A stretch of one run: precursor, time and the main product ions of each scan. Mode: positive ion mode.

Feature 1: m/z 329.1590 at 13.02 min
- DOMINANT (over 25%): 329.1568
- INTERMEDIATE (5 to 25%): 90.9777 / 107.9592 / 162.0151 / 222.8624 / 229.8369 / 240.9945 / 248.8654 / 256.1096 / 256.8807 / 261.8883 / 263.8936 / 281.8983 / 306.9839

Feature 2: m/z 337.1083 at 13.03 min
- DOMINANT (over 25%): 337.1061
- INTERMEDIATE (5 to 25%): 135.0065 / 177.1160 / 335.2173 / 335.3516
- MINOR (up to 5%): 81.0703 / 82.9442 / 85.0938 / 189.1669 / 289.9375 / 295.0818 / 296.3271 / 319.2113 / 333.9477

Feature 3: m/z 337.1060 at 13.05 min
- DOMINANT (over 25%): 337.1105
- INTERMEDIATE (5 to 25%): 89.0629 / 143.1288 / 184.8857 / 193.0356 / 195.1807 / 199.0336 / 204.0199 / 275.8621 / 303.3265 / 335.1725 / 335.2173
- MINOR (up to 5%): 215.1645 / 294.9440

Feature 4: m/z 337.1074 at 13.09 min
- DOMINANT (over 25%): 335.2201 / 337.1089
- INTERMEDIATE (5 to 25%): 135.0024 / 264.9678 / 270.9652 / 291.2392 / 319.2094 / 320.2736 / 335.1245 / 335.2933
- MINOR (up to 5%): 315.9775

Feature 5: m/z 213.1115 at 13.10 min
- DOMINANT (over 25%): 130.0872 / 213.1112
- INTERMEDIATE (5 to 25%): 84.0894 / 156.1001 / 182.0889

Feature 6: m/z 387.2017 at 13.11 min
- DOMINANT (over 25%): 385.2599 / 387.2032
- INTERMEDIATE (5 to 25%): 101.0729 / 135.9733 / 172.1150 / 216.9270 / 226.1870 / 253.1456 / 318.9676 / 341.1994 / 385.2076
- MINOR (up to 5%): 218.9206 / 301.0727 / 339.8517

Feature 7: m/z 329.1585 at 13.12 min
- DOMINANT (over 25%): 329.1606
- INTERMEDIATE (5 to 25%): 90.9770 / 135.0052 / 235.8996 / 263.8919 / 268.9939 / 327.1651 / 327.2563
- MINOR (up to 5%): 169.1340 / 190.9002 / 197.0121 / 223.8911 / 261.8947 / 327.1911

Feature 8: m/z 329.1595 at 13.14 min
- DOMINANT (over 25%): 263.8888 / 329.1594
- INTERMEDIATE (5 to 25%): 80.9480 / 90.9758 / 135.0087 / 158.9645 / 216.0902 / 218.9255 / 230.8900 / 262.8987 / 271.9267 / 283.1549 / 313.2935 / 327.2196

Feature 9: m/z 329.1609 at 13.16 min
- DOMINANT (over 25%): 329.1599
- INTERMEDIATE (5 to 25%): 135.0107 / 158.9686 / 229.8442 / 235.8954 / 236.8919 / 237.1794 / 247.8760 / 261.8953 / 280.8749 / 283.1617 / 310.1678 / 324.2827 / 327.3408

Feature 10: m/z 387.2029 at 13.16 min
- DOMINANT (over 25%): 385.2559 / 387.2011
- INTERMEDIATE (5 to 25%): 341.1964 / 385.2921
- MINOR (up to 5%): 122.9331 / 171.9755 / 201.0509 / 220.0807 / 283.1535 / 322.3153 / 339.3441 / 341.1660 / 348.9897 / 385.2143

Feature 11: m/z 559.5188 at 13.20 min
- DOMINANT (over 25%): 559.5184
- MINOR (up to 5%): 120.9660 / 141.0971 / 178.0812 / 215.1750 / 284.2959 / 305.0776 / 387.2251 / 401.2317 / 515.2194 / 519.2557 / 555.0408 / 555.7163 / 557.3905

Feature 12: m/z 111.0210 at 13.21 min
- DOMINANT (over 25%): 88.0046 / 97.0107 / 106.0164
- INTERMEDIATE (5 to 25%): 96.9812

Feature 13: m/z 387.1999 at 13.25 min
- DOMINANT (over 25%): 385.2544 / 387.1994
- INTERMEDIATE (5 to 25%): 158.1612 / 216.9173 / 232.0329 / 262.9431 / 283.1583 / 341.2016 / 372.2419 / 385.2047 / 385.2887
- MINOR (up to 5%): 304.0301 / 344.9896 / 371.2285

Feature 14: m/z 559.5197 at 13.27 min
- DOMINANT (over 25%): 559.5189
- MINOR (up to 5%): 117.0937 / 203.1355 / 245.7614 / 261.1736 / 292.0803 / 420.2540 / 457.2735 / 511.3474 / 515.3286 / 519.6311 / 556.3624 / 557.4041 / 557.8399

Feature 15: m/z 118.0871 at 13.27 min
- DOMINANT (over 25%): 118.0895
- INTERMEDIATE (5 to 25%): 76.9317 / 94.9445

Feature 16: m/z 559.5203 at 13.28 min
- DOMINANT (over 25%): 559.5203
- MINOR (up to 5%): 120.9589 / 155.0674 / 246.8012 / 344.9994 / 412.1864 / 455.9626 / 471.2408 / 473.2885 / 494.9960 / 515.3179 / 556.3730 / 557.3693 / 557.8953

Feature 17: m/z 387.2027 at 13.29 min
- DOMINANT (over 25%): 385.2558 / 387.1996
- INTERMEDIATE (5 to 25%): 121.1031 / 158.0202 / 183.9852 / 216.9321 / 293.0790 / 341.1939 / 385.2209 / 385.2885
- MINOR (up to 5%): 218.8566 / 332.0039 / 373.1613 / 385.1754

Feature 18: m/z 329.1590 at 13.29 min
- DOMINANT (over 25%): 329.1596
- INTERMEDIATE (5 to 25%): 90.9736 / 92.9829 / 118.9705 / 149.0650 / 196.0054 / 230.8915 / 260.9307 / 281.9096 / 283.1490 / 283.9054 / 301.0993 / 327.1268 / 327.2159

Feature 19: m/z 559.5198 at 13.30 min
- DOMINANT (over 25%): 559.5192
- MINOR (up to 5%): 87.0438 / 140.0971 / 206.1491 / 225.0257 / 232.1388 / 341.1920 / 515.3193 / 515.9652 / 556.3468 / 556.9079 / 557.0139 / 557.3736 / 557.4879

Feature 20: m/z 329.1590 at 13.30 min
- DOMINANT (over 25%): 329.1611
- INTERMEDIATE (5 to 25%): 135.0063 / 139.1107 / 188.1461 / 225.1157 / 228.8984 / 229.1059 / 281.9667 / 327.2436
- MINOR (up to 5%): 149.0579 / 157.1055 / 181.0807 / 239.0973 / 286.8757

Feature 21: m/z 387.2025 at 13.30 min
- DOMINANT (over 25%): 385.2567 / 387.1987
- INTERMEDIATE (5 to 25%): 90.9792 / 150.1406 / 218.2000 / 224.9000 / 235.0422 / 270.9911 / 296.3346 / 318.2137 / 323.8322 / 332.3302 / 341.1698 / 385.2934

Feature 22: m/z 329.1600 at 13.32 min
- DOMINANT (over 25%): 329.1581
- INTERMEDIATE (5 to 25%): 135.0044 / 184.1070 / 214.9889 / 216.9199 / 235.8733 / 235.8970 / 265.8633 / 281.9001 / 283.1523 / 304.9845 / 325.9991 / 327.1769 / 327.2495

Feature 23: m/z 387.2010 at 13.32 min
- DOMINANT (over 25%): 385.2590 / 387.1995
- INTERMEDIATE (5 to 25%): 163.0038 / 304.9834 / 341.1906 / 385.2076 / 385.2955
- MINOR (up to 5%): 228.9790 / 255.0230 / 255.0512 / 267.9918 / 384.0087

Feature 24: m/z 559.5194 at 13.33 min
- DOMINANT (over 25%): 559.5173
- MINOR (up to 5%): 87.0458 / 133.0923 / 272.7541 / 467.3629 / 497.2988 / 515.3068 / 515.3418 / 517.0005 / 545.6144 / 556.3622 / 556.4133 / 557.3719 / 557.4064

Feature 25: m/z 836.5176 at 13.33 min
- DOMINANT (over 25%): 836.5197
- INTERMEDIATE (5 to 25%): 167.9808 / 184.0738 / 185.9940 / 373.2145 / 487.2258 / 509.2017 / 552.2484
- MINOR (up to 5%): 182.9830 / 374.2133 / 465.2424 / 466.2386 / 508.2689 / 834.5389

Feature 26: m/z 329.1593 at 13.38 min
- DOMINANT (over 25%): 329.1586
- INTERMEDIATE (5 to 25%): 90.9772 / 135.9718 / 158.9654 / 190.9014 / 190.9617 / 215.8945 / 245.8872 / 270.9724 / 280.8961 / 281.9034 / 286.1639 / 290.8272 / 327.1559

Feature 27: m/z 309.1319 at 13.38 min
- DOMINANT (over 25%): 309.1332
- INTERMEDIATE (5 to 25%): 80.9477 / 90.9799 / 140.9083 / 142.8974 / 226.9522 / 229.0685 / 233.1864 / 264.0390 / 307.1020 / 307.1631 / 307.1993
- MINOR (up to 5%): 269.3107

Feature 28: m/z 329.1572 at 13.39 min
- DOMINANT (over 25%): 283.1519 / 329.1561
- INTERMEDIATE (5 to 25%): 90.9776 / 158.9645 / 162.9983 / 172.0936 / 176.9362 / 178.9050 / 184.8824 / 235.8969 / 263.8857 / 265.8890 / 280.9156 / 283.2325

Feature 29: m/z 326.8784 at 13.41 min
- DOMINANT (over 25%): 90.9768 / 108.9946 / 116.9724 / 158.9645 / 192.8759 / 210.8784 / 238.8821 / 253.9033 / 261.8988 / 263.8936 / 279.9068 / 281.9142 / 284.9087 / 286.9755

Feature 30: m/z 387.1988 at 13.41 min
- DOMINANT (over 25%): 385.2576 / 385.2890 / 387.1985
- INTERMEDIATE (5 to 25%): 80.9479 / 169.0743 / 202.0118 / 295.0939 / 341.1976 / 344.2224 / 349.2753 / 384.7030 / 384.7190 / 385.2027
- MINOR (up to 5%): 135.0032

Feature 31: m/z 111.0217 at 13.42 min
- DOMINANT (over 25%): 88.0035 / 97.0093 / 100.0175 / 106.0178 / 109.0224

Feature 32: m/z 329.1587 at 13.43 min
- DOMINANT (over 25%): 329.1577
- INTERMEDIATE (5 to 25%): 90.9778 / 121.1034 / 135.0016 / 158.9677 / 169.0350 / 263.8927 / 281.9030 / 283.1486 / 283.1774 / 301.1407 / 304.9195 / 312.0116 / 327.3844

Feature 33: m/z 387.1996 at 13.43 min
- DOMINANT (over 25%): 385.2673 / 387.2013
- INTERMEDIATE (5 to 25%): 80.9469 / 345.1628
- MINOR (up to 5%): 107.0802 / 135.0043 / 260.9410 / 309.2021 / 341.1990 / 342.1752 / 343.1543 / 344.0034 / 384.2979 / 385.2137

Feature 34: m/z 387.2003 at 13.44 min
- DOMINANT (over 25%): 216.9257 / 341.1928 / 385.2592 / 387.2019
- INTERMEDIATE (5 to 25%): 80.9492 / 96.9315 / 112.0739 / 169.1016 / 184.8903 / 218.0503 / 251.2364 / 283.1547 / 284.1869 / 369.1831

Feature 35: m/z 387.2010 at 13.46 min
- DOMINANT (over 25%): 385.2573 / 387.2015
- INTERMEDIATE (5 to 25%): 90.9765 / 284.8272 / 341.1927 / 385.2993
- MINOR (up to 5%): 80.9493 / 168.1784 / 190.9040 / 216.9193 / 218.9176 / 220.0203 / 304.9727 / 321.9244

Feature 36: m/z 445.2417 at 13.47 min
- DOMINANT (over 25%): 445.2410
- INTERMEDIATE (5 to 25%): 135.0062 / 216.9204 / 217.1111 / 307.1341 / 385.1730 / 399.2345 / 443.3107 / 443.3231
- MINOR (up to 5%): 82.9464 / 158.9664 / 167.0792 / 226.1304 / 401.3620

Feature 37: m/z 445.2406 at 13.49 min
- DOMINANT (over 25%): 445.2436
- INTERMEDIATE (5 to 25%): 90.9789 / 131.0825 / 158.9586 / 216.9102 / 256.9300 / 399.2467 / 443.2998 / 443.3403
- MINOR (up to 5%): 135.0000 / 299.1528 / 338.2063 / 364.9739 / 404.9685

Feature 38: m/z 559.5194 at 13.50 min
- DOMINANT (over 25%): 559.5195
- MINOR (up to 5%): 90.9739 / 206.8896 / 218.9279 / 266.2895 / 314.9919 / 386.9833 / 445.2441 / 448.9788 / 457.2863 / 515.3241 / 556.3915 / 557.3772 / 557.8926

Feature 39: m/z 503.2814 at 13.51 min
- DOMINANT (over 25%): 503.2838
- INTERMEDIATE (5 to 25%): 457.2761 / 461.0102 / 501.3356
- MINOR (up to 5%): 107.9550 / 174.9518 / 190.9232 / 236.8770 / 295.9940 / 366.9554 / 455.2375 / 457.7918 / 478.3316 / 501.3864

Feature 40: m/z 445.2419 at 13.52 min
- DOMINANT (over 25%): 445.2428
- INTERMEDIATE (5 to 25%): 399.2423 / 443.2938 / 443.3469
- MINOR (up to 5%): 89.0596 / 162.9070 / 179.0352 / 209.8967 / 335.1809 / 341.1932 / 343.1682 / 401.2384 / 415.0750 / 440.2695

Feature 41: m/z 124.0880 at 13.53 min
- DOMINANT (over 25%): 124.0883
- MINOR (up to 5%): 85.9552

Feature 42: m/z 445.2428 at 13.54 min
- DOMINANT (over 25%): 445.2461
- INTERMEDIATE (5 to 25%): 378.6509 / 399.2581 / 443.3061
- MINOR (up to 5%): 107.9687 / 165.1195 / 175.0916 / 200.9527 / 357.0392 / 375.0493 / 437.9370 / 442.9936 / 443.1677 / 443.3550

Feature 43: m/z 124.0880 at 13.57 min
- DOMINANT (over 25%): 124.0882
- MINOR (up to 5%): 84.0535 / 107.0582 / 115.9676

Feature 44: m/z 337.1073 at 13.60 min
- DOMINANT (over 25%): 337.1057
- INTERMEDIATE (5 to 25%): 113.1356 / 207.9079 / 270.9896 / 300.2035
- MINOR (up to 5%): 291.2171 / 335.2227

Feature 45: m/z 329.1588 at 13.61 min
- DOMINANT (over 25%): 329.1575
- INTERMEDIATE (5 to 25%): 85.0919 / 90.9784 / 115.9588 / 120.0850 / 158.9638 / 190.9047 / 193.0279 / 194.8631 / 263.8897 / 265.8917 / 281.8946 / 283.1524 / 304.9867

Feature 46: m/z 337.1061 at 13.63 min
- DOMINANT (over 25%): 337.1088
- INTERMEDIATE (5 to 25%): 135.0000 / 226.9470 / 272.0901 / 276.0048 / 279.1012 / 319.2212 / 335.1829 / 335.2399 / 335.3090
- MINOR (up to 5%): 166.0132 / 320.2707

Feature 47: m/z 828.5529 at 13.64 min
- DOMINANT (over 25%): 645.4901 / 828.5486
- INTERMEDIATE (5 to 25%): 146.9828 / 184.0759 / 623.5030 / 646.4636 / 646.5007 / 769.4755 / 770.4901
- MINOR (up to 5%): 264.2647 / 624.5052 / 647.4976 / 748.5731 / 770.4391

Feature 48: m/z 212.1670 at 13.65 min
- DOMINANT (over 25%): 130.0913 / 131.0878 / 186.1046 / 197.1131 / 212.1707
- INTERMEDIATE (5 to 25%): 111.0407

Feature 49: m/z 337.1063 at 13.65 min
- DOMINANT (over 25%): 337.1062
- INTERMEDIATE (5 to 25%): 99.0799 / 116.9731 / 198.9991 / 253.8783 / 270.9726 / 277.1823 / 279.1855 / 291.2589 / 294.9760 / 322.3211 / 335.1469 / 335.2226 / 335.2520

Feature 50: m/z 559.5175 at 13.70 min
- DOMINANT (over 25%): 559.5177
- INTERMEDIATE (5 to 25%): 87.0449
- MINOR (up to 5%): 80.9463 / 135.0034 / 211.8846 / 244.9823 / 253.1396 / 259.0974 / 291.0728 / 457.2709 / 477.4106 / 515.3180 / 516.3048 / 534.9956

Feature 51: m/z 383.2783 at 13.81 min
- DOMINANT (over 25%): 383.2737
- INTERMEDIATE (5 to 25%): 80.9469 / 170.1584 / 216.9247 / 338.3402 / 365.2177
- MINOR (up to 5%): 114.9302 / 135.0042 / 192.9039 / 245.9575 / 254.9649 / 272.9365 / 319.0015 / 336.1506

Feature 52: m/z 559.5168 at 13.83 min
- DOMINANT (over 25%): 559.5172
- INTERMEDIATE (5 to 25%): 515.3212 / 556.3699
- MINOR (up to 5%): 99.0809 / 157.1240 / 184.8920 / 229.0889 / 249.2272 / 306.9659 / 327.9914 / 352.7906 / 400.2475 / 410.7460 / 417.2620

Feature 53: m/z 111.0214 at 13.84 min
- DOMINANT (over 25%): 97.0102 / 106.0157
- INTERMEDIATE (5 to 25%): 98.0094

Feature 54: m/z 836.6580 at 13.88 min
- DOMINANT (over 25%): 836.6599
- MINOR (up to 5%): 167.9817 / 184.0775 / 185.0794 / 185.9905 / 373.2112 / 484.3174 / 667.5242 / 747.4738 / 832.5685 / 832.6603 / 833.6114 / 834.5247 / 834.6149

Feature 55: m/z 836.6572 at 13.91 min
- DOMINANT (over 25%): 836.6581
- INTERMEDIATE (5 to 25%): 184.0771
- MINOR (up to 5%): 229.1460 / 265.2667 / 373.2172 / 484.3300 / 583.3914 / 668.5250 / 669.5353 / 756.4846 / 795.0215 / 832.5859 / 833.6115 / 834.6674

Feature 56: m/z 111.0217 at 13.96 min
- DOMINANT (over 25%): 88.0099 / 97.0117 / 98.0068 / 106.0159 / 109.0165

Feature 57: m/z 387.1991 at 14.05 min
- DOMINANT (over 25%): 385.2578 / 385.2960 / 387.2015
- INTERMEDIATE (5 to 25%): 90.9794 / 135.0016 / 341.1942
- MINOR (up to 5%): 80.9484 / 132.9916 / 203.0644 / 208.8929 / 215.0323 / 261.8523 / 322.3120 / 372.2187

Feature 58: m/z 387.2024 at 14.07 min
- DOMINANT (over 25%): 385.2597 / 387.2027
- INTERMEDIATE (5 to 25%): 216.9262 / 245.0761 / 341.1993
- MINOR (up to 5%): 87.0413 / 188.8301 / 195.9368 / 208.1130 / 283.1444 / 320.8284 / 338.9419 / 339.3472 / 342.1927

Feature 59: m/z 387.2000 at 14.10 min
- DOMINANT (over 25%): 385.2592 / 387.2008
- INTERMEDIATE (5 to 25%): 135.0022 / 216.9247 / 223.1066 / 341.1929 / 384.6893
- MINOR (up to 5%): 80.9476 / 147.0529 / 148.9349 / 154.0613 / 235.9119 / 264.0296 / 284.0720

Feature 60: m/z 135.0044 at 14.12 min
- DOMINANT (over 25%): 135.0054
- INTERMEDIATE (5 to 25%): 119.9690 / 121.0919

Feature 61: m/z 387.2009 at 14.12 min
- DOMINANT (over 25%): 385.2558 / 387.2038
- INTERMEDIATE (5 to 25%): 184.8933 / 216.9226 / 218.9259 / 255.0680 / 325.9332 / 341.1939
- MINOR (up to 5%): 123.1191 / 132.9857 / 190.9022 / 272.9777 / 318.9933 / 370.2549

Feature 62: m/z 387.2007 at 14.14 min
- DOMINANT (over 25%): 385.2598 / 387.2006
- INTERMEDIATE (5 to 25%): 80.9337 / 80.9497 / 135.0036 / 217.0857 / 270.9629 / 295.1971 / 321.2615 / 341.1931 / 385.0767 / 385.2222
- MINOR (up to 5%): 285.2968 / 335.7341

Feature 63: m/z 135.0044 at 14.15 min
- DOMINANT (over 25%): 135.0043
- INTERMEDIATE (5 to 25%): 123.9713 / 132.9625

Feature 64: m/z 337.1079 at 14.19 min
- DOMINANT (over 25%): 337.1039
- INTERMEDIATE (5 to 25%): 95.0859 / 135.0043 / 190.9061 / 217.0568 / 221.2143 / 224.9925 / 265.1790 / 269.9787 / 270.9785 / 277.2912 / 279.1701 / 334.2104 / 335.2187

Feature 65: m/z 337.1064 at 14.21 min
- DOMINANT (over 25%): 337.1041
- INTERMEDIATE (5 to 25%): 82.9446 / 107.9663 / 135.0006 / 179.9752 / 184.9735 / 246.9875 / 270.9803 / 335.2258
- MINOR (up to 5%): 294.9967

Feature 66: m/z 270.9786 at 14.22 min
- DOMINANT (over 25%): 135.0035
- INTERMEDIATE (5 to 25%): 115.9638 / 136.0133 / 139.0461 / 184.8939 / 187.0883 / 189.9875 / 190.9002 / 207.9688 / 210.2352 / 212.1534 / 227.2638 / 230.1441 / 268.9724

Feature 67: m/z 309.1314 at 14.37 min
- DOMINANT (over 25%): 309.1353
- INTERMEDIATE (5 to 25%): 82.9416 / 83.0867 / 90.9770 / 138.9110 / 140.9772 / 240.9792 / 242.0502 / 242.8958 / 269.0699 / 271.7448 / 281.1465 / 290.0939 / 290.1638

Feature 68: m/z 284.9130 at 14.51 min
- DOMINANT (over 25%): 80.9484 / 82.9452 / 90.9757 / 216.9255 / 218.9194 / 242.2818 / 261.9004 / 279.9073 / 283.1528
- INTERMEDIATE (5 to 25%): 148.9331 / 243.8912 / 262.8972 / 263.8962 / 281.9047

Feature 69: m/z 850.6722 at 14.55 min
- DOMINANT (over 25%): 850.6732
- MINOR (up to 5%): 156.0996 / 484.3290 / 494.3226 / 512.3317 / 543.9661 / 588.5367 / 649.5103 / 670.6194 / 672.5168 / 767.6039 / 805.5316 / 807.9978 / 814.5562

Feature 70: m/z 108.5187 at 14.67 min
- DOMINANT (over 25%): 88.0033 / 96.0064 / 100.0155 / 106.0173 / 107.0147

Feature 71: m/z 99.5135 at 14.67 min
- DOMINANT (over 25%): 88.0042 / 97.0107 / 98.0074
- INTERMEDIATE (5 to 25%): 76.9168 / 83.9989 / 86.9415 / 87.0131 / 92.9480 / 93.0020
- MINOR (up to 5%): 89.9511

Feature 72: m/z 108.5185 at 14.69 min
- DOMINANT (over 25%): 87.0046 / 96.0103 / 97.0119 / 98.0142 / 106.0166
- INTERMEDIATE (5 to 25%): 77.9994 / 86.0038 / 88.0075 / 97.9502 / 100.0101 / 105.0129

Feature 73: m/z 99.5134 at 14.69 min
- DOMINANT (over 25%): 88.0051 / 97.0108 / 98.0095
- INTERMEDIATE (5 to 25%): 78.9982 / 87.0043 / 89.0026 / 96.0113

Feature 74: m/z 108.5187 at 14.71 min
- DOMINANT (over 25%): 87.0056 / 96.0105 / 98.0141
- INTERMEDIATE (5 to 25%): 78.0000 / 86.0063 / 88.0054 / 90.9492 / 92.0696 / 95.0125 / 97.0115 / 99.9492 / 105.0169 / 106.0146
- MINOR (up to 5%): 99.0107

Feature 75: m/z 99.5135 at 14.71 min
- DOMINANT (over 25%): 87.0055 / 88.0048 / 96.0094 / 97.0109
- INTERMEDIATE (5 to 25%): 74.9363 / 98.0081
- MINOR (up to 5%): 96.0874

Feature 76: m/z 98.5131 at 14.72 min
- DOMINANT (over 25%): 87.0052 / 96.0100 / 97.0111
- INTERMEDIATE (5 to 25%): 77.9985 / 78.9998 / 86.0081 / 88.0044 / 90.9487 / 93.0049
- MINOR (up to 5%): 89.0017 / 94.9965 / 95.0132 / 96.0833

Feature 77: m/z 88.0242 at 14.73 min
- DOMINANT (over 25%): 77.0029 / 77.9976 / 86.0074

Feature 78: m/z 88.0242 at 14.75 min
- DOMINANT (over 25%): 86.0071

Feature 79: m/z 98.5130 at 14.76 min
- DOMINANT (over 25%): 87.0052 / 96.0100
- INTERMEDIATE (5 to 25%): 86.0053 / 90.9485 / 95.0113 / 97.0109

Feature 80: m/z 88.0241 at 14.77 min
- DOMINANT (over 25%): 77.9993 / 86.0068
- INTERMEDIATE (5 to 25%): 74.9352 / 85.9850

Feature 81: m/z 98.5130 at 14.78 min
- DOMINANT (over 25%): 87.0048 / 96.0103
- INTERMEDIATE (5 to 25%): 78.0000 / 88.0041 / 97.0108
- MINOR (up to 5%): 90.9481

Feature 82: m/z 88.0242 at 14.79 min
- DOMINANT (over 25%): 86.0071
- INTERMEDIATE (5 to 25%): 77.0028 / 78.0010 / 88.0252

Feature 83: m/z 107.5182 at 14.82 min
- DOMINANT (over 25%): 86.0071 / 87.0048 / 93.0217 / 95.0132 / 96.0072 / 97.0124
- INTERMEDIATE (5 to 25%): 84.0161 / 86.9301 / 93.0053 / 98.0139 / 99.0128 / 100.9421 / 102.0257 / 104.0211

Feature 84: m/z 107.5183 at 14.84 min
- DOMINANT (over 25%): 86.0060 / 95.0128 / 106.0170
- INTERMEDIATE (5 to 25%): 86.0450 / 87.0039 / 88.9962 / 94.9986 / 95.9796 / 96.0132 / 97.9665 / 98.0739 / 99.0141 / 102.0608

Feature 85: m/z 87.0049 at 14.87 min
- DOMINANT (over 25%): 76.9992 / 78.0011 / 87.0053

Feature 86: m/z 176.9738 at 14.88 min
- DOMINANT (over 25%): 128.9531 / 149.0129 / 158.9633 / 167.0259 / 176.9706
- INTERMEDIATE (5 to 25%): 90.9485 / 114.9723 / 131.0015 / 133.0101 / 136.9534 / 146.9607 / 150.9893 / 153.9736 / 163.0104

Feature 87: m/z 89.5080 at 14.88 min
- DOMINANT (over 25%): 87.0052
- INTERMEDIATE (5 to 25%): 86.0067

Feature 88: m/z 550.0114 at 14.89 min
- DOMINANT (over 25%): 526.9946 / 527.4963
- INTERMEDIATE (5 to 25%): 115.9606 / 133.9723 / 151.9808 / 470.9965 / 525.9977 / 526.4998 / 526.9421 / 527.9999 / 537.0016 / 538.5023
- MINOR (up to 5%): 321.9271 / 334.2729

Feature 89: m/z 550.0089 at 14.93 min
- DOMINANT (over 25%): 526.9940
- INTERMEDIATE (5 to 25%): 90.9482 / 113.9634 / 115.9609 / 133.9712 / 321.9203 / 526.0012 / 526.5198 / 527.4948 / 528.0047 / 528.9957 / 538.4988 / 538.9939
- MINOR (up to 5%): 495.3330

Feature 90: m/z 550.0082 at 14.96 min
- DOMINANT (over 25%): 526.9938 / 527.4908
- INTERMEDIATE (5 to 25%): 115.9615 / 131.9768 / 133.9713 / 151.9831 / 247.9334 / 250.9138 / 525.9901 / 526.5008 / 527.9890 / 537.0087 / 538.4992
- MINOR (up to 5%): 536.0146

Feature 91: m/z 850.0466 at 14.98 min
- DOMINANT (over 25%): 429.9529 / 675.9786 / 807.9943 / 850.0511
- INTERMEDIATE (5 to 25%): 163.8482 / 319.9415 / 411.9491 / 431.9521 / 449.9614 / 472.9107 / 543.9613 / 563.9704 / 696.0146 / 809.0133

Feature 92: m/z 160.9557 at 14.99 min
- DOMINANT (over 25%): 90.9488 / 97.9683 / 108.9608 / 113.9649 / 114.9715 / 128.9532 / 135.9460 / 146.9642 / 153.9583
- INTERMEDIATE (5 to 25%): 89.9384 / 115.9799 / 117.9354 / 132.9765 / 141.9639

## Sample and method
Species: Mus musculus
Mass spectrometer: Bruker impact HD (Q-TOF)
Time: embryonic day 17.5
Material: maternal brain
Title: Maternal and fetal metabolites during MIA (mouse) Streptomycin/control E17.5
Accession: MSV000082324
